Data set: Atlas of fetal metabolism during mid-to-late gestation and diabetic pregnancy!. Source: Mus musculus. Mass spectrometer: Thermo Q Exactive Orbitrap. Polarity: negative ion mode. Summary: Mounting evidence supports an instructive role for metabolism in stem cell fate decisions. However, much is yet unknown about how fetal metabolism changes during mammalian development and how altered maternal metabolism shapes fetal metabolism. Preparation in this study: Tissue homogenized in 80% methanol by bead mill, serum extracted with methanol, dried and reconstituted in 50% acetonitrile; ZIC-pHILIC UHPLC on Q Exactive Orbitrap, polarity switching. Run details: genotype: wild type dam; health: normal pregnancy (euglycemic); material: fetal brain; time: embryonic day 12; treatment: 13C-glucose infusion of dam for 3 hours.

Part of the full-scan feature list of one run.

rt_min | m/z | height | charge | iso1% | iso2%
7.73 | 218.0291 | 5.5e4 | - | - | -
7.73 | 294.0741 | 5.0e4 | - | - | -
7.73 | 170.0443 | 4.8e4 | - | - | -
7.73 | 276.1089 | 4.3e4 | - | - | -
7.73 | 189.0390 | 3.1e4 | - | - | -
7.73 | 158.1251 | 2.7e4 | - | - | -
7.73 | 99.0434 | 2.6e4 | - | - | -
7.73 | 102.0626 | 2.0e4 | - | - | -
7.78 | 469.1234 | 1.5e5 | 1 | 42 | -
7.78 | 489.1399 | 1.4e5 | - | - | -
7.78 | 152.0002 | 1.2e5 | - | - | -
7.78 | 146.0343 | 1.2e5 | - | - | -
7.78 | 292.0666 | 1.1e5 | 1 | 32 | -
7.78 | 361.0998 | 1.0e5 | 1 | 34 | -
7.78 | 148.0322 | 1.0e5 | - | - | -
7.78 | 282.0274 | 8.9e4 | - | - | -
7.78 | 278.0504 | 8.4e4 | - | - | -
7.78 | 475.1437 | 5.8e4 | - | - | -
7.78 | 341.1070 | 5.5e4 | - | - | -
7.78 | 357.1319 | 5.2e4 | - | - | -
7.78 | 219.0494 | 5.0e4 | - | - | -
7.78 | 214.0808 | 4.0e4 | - | - | -
7.78 | 498.1448 | 3.3e4 | - | - | -
7.78 | 88.9863 | 3.2e4 | - | - | -
7.78 | 185.0551 | 3.2e4 | - | - | -
7.78 | 249.1481 | 2.7e4 | - | - | -
7.78 | 321.0640 | 2.5e4 | - | - | -
7.78 | 251.0507 | 2.2e4 | - | - | -
7.78 | 295.0686 | 2.0e4 | - | - | -
7.83 | 293.0977 | 1.9e5 | - | - | -
7.83 | 148.0445 | 1.7e5 | - | - | -
7.83 | 295.1040 | 1.2e5 | - | - | -
7.83 | 144.0047 | 9.7e4 | - | - | -
7.83 | 294.1007 | 9.1e4 | - | - | -
7.83 | 204.0497 | 8.6e4 | - | - | -
7.83 | 148.0587 | 7.4e4 | - | - | -
7.83 | 477.1657 | 7.2e4 | - | - | -
7.83 | 170.0327 | 6.9e4 | - | - | -
7.83 | 544.1645 | 6.4e4 | - | - | -
7.83 | 148.0023 | 5.6e4 | - | - | -
7.83 | 107.0436 | 4.9e4 | - | - | -
7.83 | 296.1073 | 4.8e4 | - | - | -
7.83 | 146.9996 | 4.6e4 | - | - | -
7.83 | 147.0712 | 4.5e4 | - | - | -
7.83 | 359.1666 | 4.5e4 | - | - | -
7.83 | 363.1064 | 3.8e4 | - | - | -
7.83 | 186.0240 | 3.6e4 | - | - | -
7.83 | 72.0074 | 3.2e4 | - | - | -
7.83 | 202.0614 | 3.2e4 | - | - | -
7.83 | 301.1135 | 3.0e4 | - | - | -
7.88 | 244.0678 | 2.0e5 | - | - | -
7.88 | 146.0194 | 1.9e5 | - | - | -
7.88 | 226.0469 | 1.5e5 | - | - | -
7.88 | 146.0569 | 1.4e5 | - | - | -
7.88 | 476.1623 | 1.4e5 | - | - | -
7.88 | 842.2933 | 1.3e5 | 1 | 70 | 51
7.88 | 245.0551 | 1.2e5 | - | - | -
7.88 | 242.0783 | 1.2e5 | - | - | -
7.88 | 146.0706 | 1.2e5 | - | - | -
7.88 | 244.0744 | 1.0e5 | - | - | -
7.88 | 200.0547 | 9.3e4 | - | - | -
7.88 | 173.0549 | 8.7e4 | - | - | -
7.88 | 333.1234 | 8.4e4 | - | - | -
7.88 | 209.0679 | 7.0e4 | - | - | -
7.88 | 96.9614 | 6.9e4 | - | - | -
7.88 | 247.0919 | 6.7e4 | - | - | -
7.88 | 351.0919 | 6.7e4 | - | - | -
7.88 | 105.0643 | 6.1e4 | - | - | -
7.88 | 167.0333 | 6.1e4 | - | - | -
7.88 | 663.2406 | 5.8e4 | - | - | -
7.88 | 96.9550 | 5.7e4 | - | - | -
7.88 | 337.1266 | 5.5e4 | - | - | -
7.88 | 169.0294 | 5.4e4 | - | - | -
7.88 | 727.2301 | 5.2e4 | - | - | -
7.88 | 514.1814 | 4.5e4 | - | - | -
7.88 | 423.0275 | 3.8e4 | - | - | -
7.88 | 267.0718 | 3.3e4 | - | - | -
7.88 | 100.0386 | 2.8e4 | - | - | -
7.88 | 214.0123 | 2.7e4 | - | - | -
7.88 | 325.1826 | 2.4e4 | - | - | -
7.88 | 110.0230 | 2.4e4 | - | - | -
7.88 | 182.0323 | 2.3e4 | - | - | -
7.88 | 140.0099 | 2.0e4 | - | - | -
7.93 | 294.0496 | 1.8e5 | - | - | -
7.93 | 695.2406 | 1.7e5 | 1 | 39 | 31
7.93 | 174.0295 | 1.5e5 | - | - | -
7.93 | 512.1748 | 1.1e5 | 1 | 33 | -
7.93 | 478.1690 | 9.9e4 | 1 | 39 | -
7.93 | 148.0557 | 9.2e4 | - | - | -
7.93 | 180.9503 | 9.0e4 | - | - | -
7.93 | 258.0372 | 7.6e4 | - | - | -
7.93 | 287.0997 | 6.9e4 | - | - | -
7.93 | 147.0943 | 6.8e4 | - | - | -
7.93 | 408.1281 | 6.6e4 | - | - | -
7.93 | 218.0338 | 6.4e4 | - | - | -
7.93 | 349.1184 | 6.3e4 | - | - | -
7.93 | 250.0918 | 4.9e4 | - | - | -
7.93 | 266.0398 | 4.4e4 | - | - | -
7.93 | 441.1018 | 4.3e4 | - | - | -
7.93 | 138.9784 | 4.2e4 | - | - | -
7.93 | 878.3042 | 3.9e4 | - | - | -
7.93 | 449.1042 | 3.8e4 | - | - | -
7.93 | 243.0735 | 3.4e4 | - | - | -
7.93 | 158.0803 | 3.1e4 | - | - | -
7.93 | 184.9320 | 2.6e4 | - | - | -
7.93 | 136.9602 | 2.1e4 | - | - | -
7.98 | 174.0628 | 1.9e5 | - | - | -
7.98 | 148.0449 | 1.4e5 | - | - | -
7.98 | 96.9430 | 1.3e5 | - | - | -
7.98 | 96.9935 | 1.1e5 | - | - | -
7.98 | 244.1605 | 1.1e5 | - | - | -
7.98 | 243.9566 | 1.1e5 | - | - | -
7.98 | 142.0491 | 9.8e4 | - | - | -
7.98 | 343.0891 | 7.3e4 | - | - | -
7.98 | 96.9809 | 6.7e4 | - | - | -
7.98 | 154.0256 | 5.9e4 | - | - | -
7.98 | 490.1779 | 4.1e4 | - | - | -
7.98 | 250.1435 | 2.6e4 | - | - | -
8.03 | 156.0284 | 2.0e5 | - | - | -
8.03 | 146.0659 | 1.7e5 | - | - | -
8.03 | 173.9784 | 1.7e5 | - | - | -
8.03 | 178.0527 | 1.4e5 | - | - | -
8.03 | 132.0111 | 1.4e5 | - | - | -
8.03 | 96.9716 | 1.1e5 | - | - | -
8.03 | 96.9422 | 8.7e4 | - | - | -
8.03 | 131.9878 | 8.1e4 | - | - | -
8.03 | 213.0154 | 7.3e4 | - | - | -
8.03 | 177.0389 | 5.7e4 | - | - | -
8.03 | 673.2429 | 5.2e4 | - | - | -
8.03 | 283.1035 | 4.6e4 | - | - | -
8.03 | 645.2118 | 4.5e4 | - | - | -
8.03 | 272.0526 | 3.4e4 | - | - | -
8.03 | 160.0368 | 3.3e4 | - | - | -
8.03 | 160.0059 | 2.9e4 | - | - | -
8.08 | 142.0492 | 1.9e5 | - | - | -
8.08 | 175.0361 | 1.8e5 | - | - | -
8.08 | 132.0231 | 1.2e5 | - | - | -
8.08 | 132.0680 | 1.1e5 | - | - | -
8.08 | 131.0809 | 1.1e5 | - | - | -
8.08 | 132.0325 | 1.1e5 | - | - | -
8.08 | 96.9795 | 1.0e5 | - | - | -
8.08 | 182.9692 | 8.4e4 | - | - | -
8.08 | 96.9583 | 8.3e4 | - | - | -
8.08 | 526.1906 | 5.1e4 | - | - | -
8.08 | 382.0981 | 4.2e4 | - | - | -
8.08 | 462.1469 | 3.3e4 | - | - | -
8.08 | 303.0703 | 3.0e4 | - | - | -
8.08 | 281.2471 | 2.7e4 | - | - | -
8.08 | 133.0154 | 2.7e4 | - | - | -
8.08 | 118.9498 | 2.3e4 | - | - | -
8.08 | 157.0598 | 2.0e4 | - | - | -
8.13 | 174.0070 | 1.0e5 | - | - | -
8.13 | 357.1049 | 9.1e4 | - | - | -
8.13 | 174.0697 | 8.7e4 | - | - | -
8.13 | 243.0973 | 6.4e4 | - | - | -
8.13 | 182.9910 | 6.4e4 | - | - | -
8.13 | 349.0863 | 6.3e4 | - | - | -
8.13 | 301.0636 | 6.0e4 | - | - | -
8.13 | 182.0414 | 5.2e4 | - | - | -
8.13 | 283.0967 | 4.3e4 | - | - | -
8.13 | 321.0858 | 4.1e4 | - | - | -
8.13 | 241.2159 | 2.5e4 | - | - | -
8.19 | 131.0332 | 1.5e5 | - | - | -
8.19 | 132.0236 | 1.2e5 | - | - | -
8.19 | 287.0483 | 8.5e4 | - | - | -
8.19 | 392.0945 | 7.7e4 | - | - | -
8.19 | 247.0379 | 7.4e4 | - | - | -
8.19 | 191.0465 | 7.1e4 | - | - | -
8.19 | 397.1275 | 6.7e4 | - | - | -
8.19 | 191.0075 | 6.3e4 | - | - | -
8.19 | 337.0762 | 3.8e4 | - | - | -
8.19 | 245.0318 | 1.8e4 | - | - | -
8.19 | 145.1216 | 1.8e4 | - | - | -
8.24 | 162.0391 | 1.2e5 | - | - | -
8.24 | 173.9762 | 9.6e4 | - | - | -
8.24 | 154.0104 | 9.5e4 | - | - | -
8.24 | 374.0838 | 9.4e4 | - | - | -
8.24 | 181.0128 | 5.3e4 | - | - | -
8.24 | 191.0252 | 5.3e4 | - | - | -
8.24 | 208.0447 | 5.2e4 | - | - | -
8.24 | 306.0492 | 4.8e4 | - | - | -
8.24 | 132.0479 | 4.4e4 | - | - | -
8.24 | 129.0015 | 3.6e4 | - | - | -
8.24 | 343.1160 | 3.4e4 | - | - | -
8.24 | 129.0126 | 3.2e4 | - | - | -
8.24 | 129.0215 | 3.0e4 | - | - | -
8.24 | 401.0132 | 2.8e4 | - | - | -
8.24 | 196.0208 | 2.8e4 | - | - | -
8.24 | 304.0767 | 2.2e4 | - | - | -
8.24 | 254.2476 | 1.6e4 | - | - | -
8.29 | 487.0969 | 2.1e5 | 1 | 17 | -
8.29 | 99.0070 | 1.9e5 | - | - | -
8.29 | 558.0612 | 1.7e5 | 1 | 24 | -
8.29 | 337.0395 | 1.3e5 | - | - | -
8.29 | 304.0425 | 1.1e5 | - | - | -
8.29 | 83.0122 | 8.5e4 | - | - | -
8.29 | 304.0593 | 6.4e4 | - | - | -
8.29 | 149.0323 | 6.3e4 | - | - | -
8.29 | 130.9969 | 6.1e4 | - | - | -
8.29 | 354.0707 | 4.9e4 | - | - | -
8.29 | 152.9789 | 3.3e4 | - | - | -
8.29 | 208.9477 | 2.2e4 | - | - | -
8.29 | 224.0812 | 1.8e4 | - | - | -
8.29 | 405.0866 | 1.8e4 | - | - | -
8.34 | 409.0408 | 1.7e5 | - | - | -
8.34 | 280.1024 | 1.6e5 | - | - | -
8.34 | 355.0500 | 1.1e5 | - | - | -
8.34 | 224.0218 | 1.0e5 | - | - | -
8.34 | 191.0092 | 8.5e4 | - | - | -
8.34 | 203.0656 | 8.4e4 | - | - | -
8.34 | 191.0108 | 6.2e4 | - | - | -
8.34 | 191.0886 | 4.7e4 | - | - | -
8.34 | 391.0306 | 4.6e4 | - | - | -
8.34 | 426.0520 | 4.4e4 | - | - | -
8.34 | 260.0220 | 4.4e4 | - | - | -
8.34 | 408.0445 | 4.3e4 | - | - | -
8.34 | 80.9731 | 3.7e4 | - | - | -
8.34 | 144.0285 | 3.3e4 | - | - | -
8.34 | 294.9919 | 2.7e4 | - | - | -
8.34 | 387.0763 | 2.2e4 | - | - | -
8.34 | 131.0695 | 1.9e4 | - | - | -
8.39 | 393.0925 | 1.9e5 | - | - | -
8.39 | 427.0509 | 1.5e5 | - | - | -
8.39 | 366.0414 | 1.3e5 | - | - | -
8.39 | 150.9926 | 1.2e5 | - | - | -
8.39 | 604.1270 | 9.7e4 | - | - | -
8.39 | 191.0489 | 5.4e4 | - | - | -
8.39 | 147.0751 | 3.7e4 | - | - | -
8.39 | 188.0185 | 3.2e4 | - | - | -
8.39 | 313.0026 | 2.9e4 | - | - | -
8.39 | 371.0447 | 2.9e4 | - | - | -
8.39 | 443.0110 | 2.8e4 | - | - | -
8.39 | 302.9964 | 2.6e4 | - | - | -
8.39 | 190.9813 | 2.2e4 | - | - | -
8.44 | 258.0371 | 2.1e5 | - | - | -
8.44 | 443.0440 | 1.5e5 | - | - | -
8.44 | 248.0397 | 1.4e5 | - | - | -
8.44 | 210.1076 | 1.3e5 | - | - | -
8.44 | 209.9446 | 8.6e4 | - | - | -
8.44 | 515.0526 | 7.5e4 | - | - | -
8.44 | 229.0816 | 6.9e4 | - | - | -
8.44 | 533.0631 | 5.7e4 | - | - | -
8.44 | 183.0278 | 5.3e4 | - | - | -
8.44 | 815.1622 | 4.8e4 | - | - | -
8.44 | 147.0091 | 4.1e4 | - | - | -
8.44 | 417.0501 | 3.4e4 | - | - | -
8.44 | 210.0495 | 3.2e4 | - | - | -
8.44 | 191.0538 | 3.1e4 | - | - | -
8.44 | 313.0425 | 2.9e4 | - | - | -
8.44 | 458.0760 | 2.7e4 | - | - | -
8.44 | 399.0393 | 2.3e4 | - | - | -
8.44 | 96.9813 | 1.9e4 | - | - | -
8.44 | 137.0340 | 1.9e4 | - | - | -
8.50 | 289.9934 | 1.3e5 | - | - | -
8.50 | 171.0394 | 1.2e5 | - | - | -
8.50 | 654.0795 | 9.5e4 | - | - | -
8.50 | 534.0618 | 9.0e4 | - | - | -
8.50 | 865.1140 | 7.7e4 | - | - | -
8.50 | 326.0368 | 6.4e4 | - | - | -
8.50 | 509.0568 | 6.0e4 | - | - | -
8.50 | 606.1217 | 5.7e4 | - | - | -
8.50 | 189.0500 | 5.3e4 | - | - | -
8.50 | 328.0435 | 4.5e4 | - | - | -
8.50 | 102.9686 | 3.7e4 | - | - | -
8.50 | 265.9847 | 3.7e4 | - | - | -
8.50 | 288.0042 | 3.5e4 | - | - | -
8.50 | 839.0884 | 3.3e4 | - | - | -
8.50 | 96.9712 | 3.3e4 | - | - | -
8.50 | 247.9831 | 3.0e4 | - | - | -
8.50 | 315.0487 | 3.0e4 | - | - | -
8.50 | 527.0678 | 3.0e4 | - | - | -
8.50 | 306.0662 | 2.2e4 | - | - | -
8.50 | 134.9595 | 1.8e4 | - | - | -
8.50 | 261.1481 | 1.6e4 | - | - | -
8.55 | 122.0230 | 2.0e5 | - | - | -
8.55 | 361.0158 | 1.9e5 | 1 | 21 | -
8.55 | 613.1362 | 1.9e5 | 1 | 32 | 15
8.55 | 379.0263 | 1.4e5 | - | - | -
8.55 | 175.0231 | 1.3e5 | 1 | 18 | -
8.55 | 209.9945 | 1.2e5 | - | - | -
8.55 | 508.0583 | 9.9e4 | - | - | -
8.55 | 305.5419 | 9.0e4 | 2 | 30 | -
8.55 | 305.0400 | 7.4e4 | - | - | -
8.55 | 364.0255 | 6.4e4 | - | - | -
8.55 | 848.0887 | 5.5e4 | - | - | -
8.55 | 253.0121 | 4.7e4 | - | - | -
8.55 | 616.1457 | 4.1e4 | - | - | -
8.55 | 632.1487 | 3.1e4 | - | - | -
8.55 | 279.0343 | 2.8e4 | - | - | -
8.55 | 158.9233 | 2.4e4 | - | - | -
8.55 | 182.9285 | 2.4e4 | - | - | -
8.55 | 156.1011 | 1.8e4 | - | - | -
8.60 | 346.0539 | 2.0e5 | 1 | 14 | -
8.60 | 120.0276 | 1.4e5 | - | - | -
8.60 | 73.0279 | 1.4e5 | - | - | -
8.60 | 168.9890 | 1.3e5 | - | - | -
8.60 | 253.0486 | 1.0e5 | - | - | -
8.60 | 115.0487 | 8.7e4 | - | - | -
8.60 | 178.0332 | 6.2e4 | - | - | -
8.60 | 286.0318 | 6.1e4 | - | - | -
8.60 | 171.9990 | 5.1e4 | - | - | -
8.60 | 628.0531 | 4.6e4 | - | - | -
8.60 | 404.0575 | 3.9e4 | - | - | -
8.60 | 447.9886 | 2.8e4 | - | - | -
8.60 | 212.5059 | 2.5e4 | - | - | -
8.60 | 131.0243 | 2.4e4 | - | - | -
8.60 | 339.0551 | 2.1e4 | - | - | -
8.60 | 103.0132 | 1.8e4 | - | - | -
8.60 | 185.1167 | 1.7e4 | - | - | -
8.60 | 183.1010 | 1.6e4 | - | - | -
8.65 | 429.0299 | 2.0e5 | 1 | 45 | -
8.65 | 398.1282 | 1.4e5 | 1 | 16 | -
8.65 | 431.0364 | 1.3e5 | 1 | 23 | -
8.65 | 703.0990 | 1.1e5 | - | - | -
8.65 | 373.0273 | 1.0e5 | - | - | -
8.65 | 465.9990 | 1.0e5 | 1 | 31 | -
8.65 | 233.0765 | 7.4e4 | - | - | -
8.65 | 290.9663 | 5.9e4 | - | - | -
8.65 | 193.0265 | 5.8e4 | - | - | -
8.65 | 202.0705 | 5.3e4 | - | - | -
8.65 | 534.1106 | 2.6e4 | - | - | -
8.65 | 448.0020 | 2.6e4 | - | - | -
8.65 | 182.9792 | 2.3e4 | - | - | -
8.65 | 158.0805 | 2.2e4 | - | - | -
8.65 | 421.0373 | 2.1e4 | - | - | -
8.65 | 247.0639 | 2.0e4 | - | - | -
8.71 | 219.9765 | 1.9e5 | - | - | -
8.71 | 633.0821 | 1.1e5 | - | - | -
8.71 | 179.9956 | 9.2e4 | - | - | -
8.71 | 139.9667 | 8.4e4 | - | - | -
8.71 | 567.0378 | 6.5e4 | - | - | -
8.71 | 514.0459 | 6.4e4 | - | - | -
8.71 | 140.0326 | 4.9e4 | - | - | -
8.71 | 467.0883 | 4.2e4 | - | - | -
8.71 | 120.0186 | 4.1e4 | - | - | -
8.71 | 177.0389 | 3.0e4 | - | - | -
8.71 | 464.0451 | 3.0e4 | - | - | -
8.71 | 240.0169 | 2.1e4 | - | - | -
8.71 | 100.0387 | 2.0e4 | - | - | -
8.71 | 184.9528 | 1.7e4 | - | - | -
8.71 | 172.0962 | 1.5e4 | - | - | -
8.76 | 163.0230 | 1.2e5 | - | - | -
8.76 | 182.9547 | 7.4e4 | - | - | -
8.76 | 141.0071 | 7.2e4 | - | - | -
8.76 | 260.0875 | 6.9e4 | - | - | -
8.76 | 323.0760 | 6.3e4 | - | - | -
8.76 | 454.5691 | 5.4e4 | - | - | -
8.76 | 708.0568 | 4.6e4 | - | - | -
8.76 | 455.5721 | 4.5e4 | - | - | -
8.76 | 167.9955 | 4.4e4 | - | - | -
8.76 | 172.0233 | 3.6e4 | - | - | -
8.76 | 201.0502 | 3.6e4 | - | - | -
8.76 | 254.6964 | 3.2e4 | - | - | -
8.76 | 276.0823 | 3.0e4 | - | - | -
8.76 | 382.5481 | 2.5e4 | - | - | -
8.76 | 123.0182 | 2.0e4 | - | - | -
8.76 | 539.1462 | 2.0e4 | - | - | -
8.76 | 118.9968 | 1.5e4 | - | - | -
8.81 | 444.0296 | 1.9e5 | - | - | -
8.81 | 266.0868 | 1.9e5 | - | - | -
8.81 | 161.9920 | 1.8e5 | - | - | -
8.81 | 351.0977 | 1.1e5 | - | - | -
8.81 | 295.0796 | 8.2e4 | - | - | -
8.81 | 488.0562 | 7.5e4 | - | - | -
8.81 | 274.1396 | 7.0e4 | - | - | -
8.81 | 350.0478 | 6.7e4 | - | - | -
8.81 | 217.9874 | 6.6e4 | - | - | -
8.81 | 340.9956 | 6.4e4 | - | - | -
8.81 | 407.1051 | 6.3e4 | - | - | -
8.81 | 262.0237 | 5.6e4 | - | - | -
8.81 | 160.0233 | 5.6e4 | - | - | -
8.81 | 145.0066 | 5.5e4 | - | - | -
8.81 | 180.0026 | 5.4e4 | - | - | -
8.81 | 223.9924 | 5.4e4 | - | - | -
8.81 | 145.0316 | 5.3e4 | - | - | -
8.81 | 246.0241 | 4.2e4 | - | - | -
8.81 | 231.0258 | 4.0e4 | - | - | -
8.81 | 448.1106 | 3.8e4 | - | - | -
8.81 | 195.9677 | 3.6e4 | - | - | -
8.81 | 179.9900 | 3.4e4 | - | - | -
8.81 | 464.0941 | 3.0e4 | - | - | -
8.81 | 182.9467 | 2.4e4 | - | - | -
8.81 | 755.0694 | 1.8e4 | - | - | -
8.86 | 161.0073 | 1.4e5 | - | - | -
8.86 | 219.0606 | 1.2e5 | - | - | -
8.86 | 140.0164 | 1.0e5 | - | - | -
8.86 | 140.0536 | 8.2e4 | - | - | -
8.86 | 139.9646 | 8.0e4 | - | - | -
8.86 | 139.9931 | 7.6e4 | - | - | -
8.86 | 246.0716 | 5.7e4 | - | - | -
8.86 | 140.0186 | 4.1e4 | - | - | -
8.86 | 221.0586 | 3.7e4 | - | - | -
8.86 | 167.0082 | 3.1e4 | - | - | -
8.86 | 622.0658 | 3.0e4 | - | - | -
8.86 | 140.0240 | 2.9e4 | - | - | -
8.86 | 336.0596 | 2.5e4 | - | - | -
8.92 | 259.9693 | 1.6e5 | - | - | -
8.92 | 320.0733 | 1.6e5 | - | - | -
8.92 | 379.0057 | 1.2e5 | - | - | -
8.92 | 400.9874 | 1.1e5 | - | - | -
